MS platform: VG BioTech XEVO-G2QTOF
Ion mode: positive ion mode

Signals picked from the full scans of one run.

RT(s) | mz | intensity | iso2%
301 | 1252.311 | 6.7e2 | -
301 | 779.260 | 9.7e2 | -
301 | 1401.394 | 5.9e2 | -
301 | 163.039 | 4.9e2 | -
301 | 610.155 | 1.3e3 | -
301 | 648.184 | 8.0e2 | -
302 | 1170.337 | 1.1e3 | -
302 | 1153.344 | 1.1e3 | -
302 | 666.173 | 4.9e2 | -
302 | 1171.373 | 8.8e2 | -
302 | 1251.283 | 8.5e2 | -
302 | 201.165 | 9.3e2 | -
302 | 1053.373 | 7.3e2 | -
302 | 666.187 | 1.2e3 | -
302 | 1171.356 | 1.0e3 | -
303 | 219.175 | 1.2e3 | -
303 | 463.176 | 6.3e2 | -
303 | 628.164 | 6.7e2 | -
303 | 1171.332 | 6.4e2 | -
303 | 586.261 | 5.3e2 | -
303 | 589.131 | 1.1e3 | -
303 | 1071.393 | 6.1e2 | -
303 | 667.187 | 5.6e2 | -
303 | 586.243 | 1.1e3 | -
303 | 551.236 | 5.8e2 | -
303 | 1251.329 | 1.2e3 | -
303 | 191.142 | 5.6e2 | -
304 | 284.130 | 9.9e2 | -
304 | 581.202 | 6.0e2 | -
304 | 604.255 | 1.5e3 | -
304 | 548.199 | 4.8e2 | -
304 | 243.102 | 7.1e2 | -
304 | 777.236 | 7.3e2 | -
304 | 551.227 | 6.3e2 | -
304 | 763.130 | 5.8e2 | -
304 | 499.221 | 5.9e2 | -
305 | 610.150 | 7.9e2 | -
305 | 577.172 | 1.0e3 | 15
305 | 750.304 | 6.4e2 | -
305 | 581.208 | 5.1e2 | -
305 | 479.207 | 8.7e2 | -
305 | 243.099 | 7.9e2 | -
305 | 577.163 | 4.8e2 | -
305 | 515.231 | 9.2e2 | -
305 | 777.246 | 8.8e2 | -
305 | 1153.360 | 5.9e2 | -
305 | 515.225 | 9.3e2 | -
305 | 1134.331 | 1.2e3 | -
305 | 725.374 | 1.1e3 | -
305 | 763.142 | 5.5e2 | -
305 | 610.166 | 5.5e2 | -
306 | 529.199 | 1.2e3 | -
306 | 482.184 | 1.1e3 | -
306 | 479.201 | 6.1e2 | -
306 | 649.166 | 6.0e2 | -
306 | 1035.360 | 4.9e2 | -
306 | 596.187 | 9.1e2 | -
306 | 725.389 | 5.9e2 | -
306 | 542.275 | 5.0e2 | -
306 | 1135.341 | 7.4e2 | -
306 | 191.149 | 4.8e2 | -
306 | 243.102 | 7.7e2 | -
306 | 1152.368 | 5.2e2 | -
306 | 1005.381 | 4.8e2 | -
306 | 577.178 | 8.1e2 | -
306 | 749.293 | 1.2e3 | -
306 | 725.377 | 9.2e2 | -
306 | 268.134 | 8.7e2 | -
306 | 1152.329 | 6.6e2 | -
306 | 577.170 | 5.7e2 | -
306 | 362.093 | 1.1e3 | -
306 | 1121.350 | 1.0e3 | -
307 | 1231.294 | 7.7e2 | -
307 | 1117.316 | 7.5e2 | -
307 | 1135.318 | 6.7e2 | -
307 | 1257.372 | 1.5e3 | -
307 | 1151.343 | 7.9e2 | -
307 | 1122.368 | 7.7e2 | 19
307 | 663.114 | 1.0e3 | -
307 | 591.138 | 7.5e2 | -
307 | 1121.388 | 7.1e2 | -
307 | 483.194 | 6.2e2 | -
307 | 333.098 | 6.0e2 | -
307 | 1035.373 | 5.1e2 | -
307 | 1134.327 | 1.5e3 | -
307 | 1258.378 | 8.6e2 | -
307 | 512.197 | 9.2e2 | -
307 | 565.204 | 6.3e2 | -
307 | 1152.358 | 5.7e2 | -
307 | 1257.343 | 6.9e2 | -
307 | 1020.367 | 5.9e2 | -
308 | 509.128 | 5.9e2 | -
308 | 375.109 | 5.2e2 | -
308 | 464.187 | 5.2e2 | -
308 | 550.209 | 1.3e3 | -
308 | 1256.384 | 1.5e3 | -
308 | 512.190 | 9.7e2 | -
308 | 333.097 | 7.8e2 | -
308 | 464.179 | 6.4e2 | -
308 | 379.102 | 6.2e2 | -
308 | 670.218 | 6.1e2 | -
308 | 483.184 | 6.3e2 | -
308 | 333.090 | 5.3e2 | -
308 | 1133.341 | 1.3e3 | -
308 | 1118.337 | 4.9e2 | -
308 | 581.206 | 1.0e3 | -
308 | 1089.404 | 6.1e2 | -
308 | 551.207 | 4.9e2 | -
309 | 623.144 | 1.6e3 | -
309 | 512.178 | 5.4e2 | -
309 | 550.216 | 9.0e2 | -
309 | 581.193 | 7.7e2 | -
309 | 525.170 | 6.0e2 | -
309 | 663.106 | 8.2e2 | -
309 | 591.151 | 6.0e2 | -
309 | 465.227 | 4.9e2 | -
309 | 1089.386 | 1.1e3 | 33
309 | 1090.355 | 5.3e2 | -
309 | 1089.371 | 1.4e3 | 25
309 | 315.143 | 1.2e3 | -
309 | 663.118 | 1.0e3 | -
309 | 525.183 | 5.1e2 | -
309 | 158.964 | 4.8e2 | -
309 | 581.206 | 1.3e3 | -
310 | 624.152 | 5.2e2 | -
310 | 1133.314 | 6.1e2 | -
310 | 598.226 | 6.0e2 | -
310 | 763.128 | 5.1e2 | -
310 | 643.189 | 8.8e2 | -
310 | 626.264 | 1.2e3 | -
310 | 818.276 | 8.2e2 | -
310 | 527.196 | 1.1e3 | -
310 | 1090.400 | 5.4e2 | -
310 | 633.227 | 1.2e3 | -
310 | 537.210 | 6.6e2 | -
310 | 611.168 | 4.8e2 | -
310 | 609.165 | 1.0e3 | -
310 | 111.020 | 6.6e2 | -
311 | 723.372 | 6.4e2 | -
311 | 626.265 | 9.4e2 | -
311 | 1115.352 | 8.4e2 | -
311 | 527.185 | 8.3e2 | -
311 | 818.285 | 1.2e3 | -
311 | 525.177 | 7.0e2 | -
312 | 1115.338 | 1.5e3 | -
312 | 158.961 | 6.0e2 | -
312 | 611.182 | 1.1e3 | -
312 | 512.177 | 4.9e2 | -
312 | 439.287 | 8.1e2 | -
313 | 1133.330 | 9.0e2 | -
313 | 670.217 | 6.0e2 | -
313 | 593.176 | 5.7e2 | -
314 | 525.175 | 1.0e3 | -
314 | 473.162 | 5.8e2 | -
314 | 670.224 | 5.6e2 | -
314 | 1134.340 | 5.0e2 | -
314 | 527.204 | 5.2e2 | -
314 | 611.176 | 7.4e2 | -
314 | 270.643 | 7.2e2 | -
314 | 643.196 | 6.1e2 | -
314 | 527.187 | 8.8e2 | -
314 | 554.241 | 8.3e2 | -
314 | 648.188 | 6.8e2 | -
315 | 598.201 | 8.5e2 | -
315 | 611.153 | 5.3e2 | -
315 | 196.136 | 1.0e3 | -
315 | 279.648 | 1.0e3 | -
315 | 643.291 | 6.7e2 | -
315 | 135.116 | 5.5e2 | -
315 | 558.286 | 5.1e2 | -
315 | 1118.341 | 6.8e2 | -
315 | 492.180 | 6.5e2 | -
315 | 419.265 | 5.0e2 | -
315 | 527.193 | 1.0e3 | -
315 | 528.192 | 5.8e2 | -
315 | 723.372 | 5.0e2 | -
315 | 205.140 | 1.2e3 | -
315 | 1117.335 | 1.3e3 | -
315 | 637.323 | 6.8e2 | -
316 | 611.160 | 1.2e3 | -
316 | 577.298 | 7.2e2 | -
316 | 513.198 | 7.0e2 | -
316 | 1017.370 | 7.8e2 | -
316 | 763.265 | 5.2e2 | -
316 | 1218.343 | 4.9e2 | -
316 | 466.190 | 8.0e2 | -
316 | 595.184 | 7.9e2 | -
316 | 598.207 | 9.1e2 | -
316 | 279.644 | 6.5e2 | -
316 | 177.054 | 6.0e2 | -
316 | 594.171 | 9.6e2 | -
316 | 513.201 | 1.0e3 | -
316 | 579.193 | 4.8e2 | -
317 | 1119.323 | 8.2e2 | -
317 | 675.372 | 5.4e2 | -
317 | 595.192 | 4.9e2 | -
317 | 529.208 | 1.5e3 | -
317 | 636.322 | 1.4e3 | -
317 | 345.157 | 5.7e2 | -
317 | 632.182 | 5.8e2 | -
317 | 483.240 | 8.6e2 | -
317 | 618.313 | 6.9e2 | -
317 | 484.206 | 1.3e3 | -
317 | 1218.318 | 9.9e2 | -
317 | 573.140 | 8.7e2 | -
317 | 248.129 | 5.7e2 | -
317 | 475.164 | 5.8e2 | -
317 | 530.213 | 4.9e2 | -
317 | 573.155 | 6.1e2 | -
317 | 636.326 | 1.0e3 | -
317 | 762.255 | 9.5e2 | -
317 | 1039.393 | 6.6e2 | -
317 | 1219.324 | 6.0e2 | -
317 | 618.302 | 5.0e2 | -
317 | 1217.319 | 1.5e3 | -
317 | 449.196 | 7.4e2 | -
317 | 818.289 | 7.2e2 | -
317 | 467.169 | 6.9e2 | -
317 | 1140.375 | 6.8e2 | -
317 | 612.169 | 6.2e2 | -
318 | 491.167 | 7.2e2 | -
318 | 248.132 | 7.1e2 | -
318 | 513.208 | 9.8e2 | -
318 | 690.229 | 7.0e2 | -
318 | 495.196 | 6.6e2 | -
318 | 247.133 | 1.5e3 | -
318 | 1119.350 | 1.3e3 | -
318 | 1218.334 | 7.4e2 | -
318 | 475.176 | 8.9e2 | -
318 | 529.211 | 1.3e3 | -
318 | 573.148 | 6.8e2 | -
318 | 617.303 | 6.6e2 | -
319 | 467.178 | 7.3e2 | -
319 | 634.286 | 4.8e2 | -
319 | 747.137 | 7.8e2 | -
319 | 1140.372 | 6.4e2 | -
319 | 611.174 | 1.4e3 | -
319 | 453.263 | 1.4e3 | -
319 | 634.307 | 1.1e3 | -
319 | 818.276 | 6.2e2 | -
319 | 583.223 | 5.4e2 | -
319 | 213.066 | 4.9e2 | -
319 | 563.193 | 5.5e2 | -
320 | 276.626 | 5.5e2 | -
320 | 554.241 | 5.1e2 | -
320 | 125.059 | 5.0e2 | -
320 | 363.107 | 1.5e3 | -
320 | 612.259 | 7.5e2 | -
320 | 672.221 | 7.0e2 | -
320 | 1139.391 | 6.3e2 | -
320 | 428.192 | 7.0e2 | -
320 | 607.145 | 6.9e2 | -
320 | 484.206 | 1.4e3 | -
320 | 1021.384 | 8.3e2 | 27
320 | 634.296 | 5.6e2 | -
320 | 737.347 | 4.8e2 | -
320 | 335.164 | 1.0e3 | -
320 | 651.197 | 9.0e2 | -
320 | 672.207 | 5.6e2 | -
320 | 565.202 | 5.0e2 | -
320 | 610.716 | 4.8e2 | -
321 | 311.237 | 7.6e2 | -
321 | 495.195 | 6.6e2 | -
321 | 307.170 | 5.0e2 | -
321 | 612.265 | 6.4e2 | -
321 | 644.204 | 5.0e2 | -
321 | 513.207 | 9.4e2 | -
321 | 554.247 | 9.1e2 | -
321 | 552.242 | 8.4e2 | -
321 | 594.156 | 4.9e2 | -
321 | 632.284 | 9.2e2 | -
321 | 219.175 | 1.1e3 | -
321 | 611.168 | 8.6e2 | -
321 | 737.332 | 5.7e2 | -
321 | 576.299 | 8.8e2 | -
321 | 705.333 | 8.6e2 | -
321 | 566.227 | 7.0e2 | -
321 | 311.236 | 5.1e2 | -
322 | 595.178 | 8.6e2 | -
322 | 659.384 | 5.0e2 | -
322 | 595.184 | 1.6e3 | -
322 | 344.168 | 6.7e2 | -
322 | 614.208 | 6.5e2 | -
322 | 567.218 | 7.0e2 | -
322 | 484.202 | 6.4e2 | -
322 | 632.297 | 6.2e2 | -
323 | 497.214 | 1.0e3 | -
323 | 614.202 | 5.8e2 | -
323 | 513.201 | 5.9e2 | -
323 | 201.164 | 9.1e2 | -
323 | 515.222 | 6.2e2 | -
323 | 112.019 | 4.8e2 | -
323 | 483.204 | 1.3e3 | -
323 | 705.338 | 6.9e2 | -
323 | 646.269 | 5.2e2 | -
323 | 158.962 | 8.4e2 | -
323 | 580.188 | 5.5e2 | -
323 | 628.265 | 5.9e2 | -
323 | 213.066 | 6.3e2 | -
323 | 630.269 | 6.2e2 | -
323 | 547.210 | 5.1e2 | -
324 | 111.020 | 8.5e2 | -
324 | 497.210 | 5.8e2 | -
324 | 547.206 | 9.7e2 | -
324 | 495.209 | 5.8e2 | -
324 | 341.145 | 5.7e2 | -
324 | 504.220 | 5.5e2 | -
324 | 595.186 | 1.0e3 | -
325 | 503.211 | 1.3e3 | 12
325 | 639.188 | 5.2e2 | -
325 | 591.147 | 1.1e3 | -
325 | 608.151 | 6.8e2 | -
325 | 595.176 | 6.0e2 | -
325 | 481.211 | 4.9e2 | -
325 | 1169.331 | 1.5e3 | -
325 | 1154.339 | 6.9e2 | -
325 | 495.200 | 9.4e2 | -
325 | 763.129 | 5.2e2 | -
325 | 678.256 | 5.7e2 | -
326 | 466.258 | 7.0e2 | -
326 | 593.170 | 1.2e3 | -
326 | 580.187 | 5.8e2 | -
326 | 513.216 | 5.1e2 | -
326 | 628.157 | 6.7e2 | -
326 | 467.237 | 5.6e2 | -
326 | 1053.364 | 1.6e3 | -
326 | 1251.282 | 1.1e3 | -
326 | 527.131 | 5.0e2 | -
326 | 1252.311 | 8.6e2 | -
326 | 1290.338 | 5.7e2 | -
326 | 569.222 | 5.5e2 | -
326 | 668.195 | 4.9e2 | -
326 | 1054.377 | 9.7e2 | -
326 | 163.062 | 5.3e2 | -
326 | 1134.334 | 5.3e2 | -
326 | 548.205 | 4.9e2 | -
326 | 499.234 | 5.0e2 | -
327 | 1171.381 | 5.9e2 | -
327 | 1071.382 | 1.1e3 | -
327 | 1133.335 | 6.5e2 | -
327 | 1054.400 | 5.3e2 | -
327 | 569.210 | 5.0e2 | -
327 | 557.128 | 5.8e2 | -
327 | 919.250 | 4.8e2 | -
327 | 153.126 | 6.0e2 | -
327 | 467.266 | 1.0e3 | -
327 | 1154.350 | 9.8e2 | -
327 | 453.322 | 6.0e2 | -
327 | 313.114 | 5.7e2 | -
327 | 1054.354 | 5.4e2 | -
327 | 127.039 | 1.5e3 | -
327 | 263.165 | 7.9e2 | -
327 | 251.166 | 5.7e2 | -
327 | 457.156 | 1.4e3 | -
327 | 223.061 | 1.3e3 | -
327 | 586.231 | 8.4e2 | -
327 | 579.195 | 5.8e2 | -
328 | 145.050 | 1.5e3 | -
328 | 174.077 | 1.5e3 | -
328 | 229.071 | 8.1e2 | -
328 | 325.112 | 8.0e2 | -
328 | 247.084 | 7.6e2 | -
328 | 1072.386 | 5.1e2 | -
328 | 431.229 | 7.0e2 | -
328 | 97.029 | 1.6e3 | -
328 | 299.186 | 1.3e3 | -
328 | 1170.336 | 1.2e3 | -
328 | 281.174 | 1.0e3 | -
328 | 115.039 | 9.9e2 | -
328 | 269.175 | 9.4e2 | -
328 | 211.061 | 7.7e2 | -
328 | 109.102 | 6.4e2 | -
328 | 557.134 | 5.6e2 | -
328 | 495.298 | 8.8e2 | -
328 | 85.029 | 8.1e2 | -
328 | 919.249 | 7.0e2 | -
328 | 1154.331 | 4.9e2 | -
328 | 163.060 | 1.5e3 | -
328 | 607.205 | 1.2e3 | -
328 | 133.050 | 1.2e3 | -
328 | 409.379 | 8.6e2 | -
328 | 135.118 | 6.7e2 | -
328 | 193.050 | 5.5e2 | -
328 | 95.086 | 5.3e2 | -
328 | 634.305 | 4.9e2 | -
328 | 274.261 | 7.0e2 | -
328 | 247.080 | 6.4e2 | -
328 | 149.132 | 5.0e2 | -
328 | 1133.312 | 6.1e2 | -
328 | 1072.373 | 5.1e2 | -
329 | 81.071 | 5.9e2 | -
329 | 607.225 | 5.8e2 | -
329 | 1171.356 | 1.1e3 | -
329 | 1054.381 | 9.8e2 | 18
329 | 567.215 | 7.4e2 | -
329 | 260.086 | 5.2e2 | -
329 | 123.117 | 4.8e2 | -
329 | 1252.329 | 6.8e2 | -
329 | 628.157 | 6.4e2 | -
329 | 628.167 | 8.0e2 | -
